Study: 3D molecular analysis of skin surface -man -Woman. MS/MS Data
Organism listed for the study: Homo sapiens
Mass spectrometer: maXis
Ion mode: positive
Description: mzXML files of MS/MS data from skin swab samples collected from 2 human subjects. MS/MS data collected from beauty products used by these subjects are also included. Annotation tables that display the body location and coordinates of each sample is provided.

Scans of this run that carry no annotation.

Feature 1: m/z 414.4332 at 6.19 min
(135.0070, 56)
(270.9937, 71)
(287.2673, 45)
(294.1197, 66)
(295.2622, 100)
(296.2631, 66)
(327.1886, 53)
(366.8578, 53)
(372.1568, 48)
(396.2145, 51)

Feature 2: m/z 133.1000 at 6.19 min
(93.0555, 74)
(111.0250, 100)
(115.0847, 89)
(131.0564, 85)

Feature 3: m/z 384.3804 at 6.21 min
(109.1002, 98)
(143.0792, 68)
(169.0130, 72)
(179.1079, 85)
(296.2970, 87)
(313.1969, 55)
(325.0718, 100)
(338.3011, 57)
(349.2463, 75)
(360.2147, 89)

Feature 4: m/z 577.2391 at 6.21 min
(149.0208, 100)
(150.0255, 49)
(194.0695, 49)
(210.1068, 60)
(341.0610, 78)
(386.1019, 64)
(391.8536, 58)
(472.1004, 53)
(515.3591, 70)
(551.4171, 52)

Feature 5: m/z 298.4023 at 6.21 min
(117.0696, 74)
(141.1602, 77)
(157.1214, 81)
(183.1029, 100)
(206.1514, 84)
(222.1068, 75)
(225.2014, 70)
(239.2382, 77)
(245.2365, 100)
(257.1559, 77)

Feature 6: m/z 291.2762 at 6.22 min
(98.0556, 51)
(121.0950, 57)
(129.0605, 72)
(142.1169, 55)
(160.1306, 96)
(230.9859, 55)
(269.1752, 59)
(273.2152, 53)
(288.9217, 81)
(289.1199, 100)

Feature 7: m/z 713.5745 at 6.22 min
(222.7953, 72)
(293.2226, 67)
(362.8061, 70)
(599.0989, 63)
(694.2334, 100)
(709.4350, 84)
(710.1591, 92)
(711.4250, 84)
(711.4611, 78)
(711.7528, 92)

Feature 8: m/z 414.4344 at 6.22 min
(281.2460, 67)
(295.2587, 100)
(302.1998, 25)
(310.3170, 25)
(350.0053, 23)
(370.8927, 23)
(371.1622, 42)
(374.1744, 25)
(396.3684, 23)
(412.2506, 31)

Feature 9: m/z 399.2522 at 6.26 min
(109.1015, 6)
(142.9360, 5)
(283.2611, 100)
(283.3523, 4)
(293.1852, 5)
(357.1482, 4)
(397.2286, 5)

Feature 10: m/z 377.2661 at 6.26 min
(185.1197, 17)
(194.0862, 22)
(295.7904, 12)
(297.2399, 100)
(298.2427, 17)
(324.0359, 15)
(331.9308, 13)
(336.0397, 13)
(336.2769, 19)
(369.2279, 20)

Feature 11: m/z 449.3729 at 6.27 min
(125.0995, 85)
(153.0874, 87)
(195.9813, 95)
(203.0663, 76)
(243.1193, 85)
(351.2573, 85)
(367.2844, 85)
(371.3375, 100)
(382.9991, 84)
(425.5012, 76)

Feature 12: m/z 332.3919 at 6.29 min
(103.0575, 54)
(117.0689, 50)
(119.0838, 100)
(121.0973, 49)
(123.0428, 46)
(260.1352, 63)
(294.1162, 41)
(312.3262, 57)
(313.3322, 80)
(330.3348, 72)
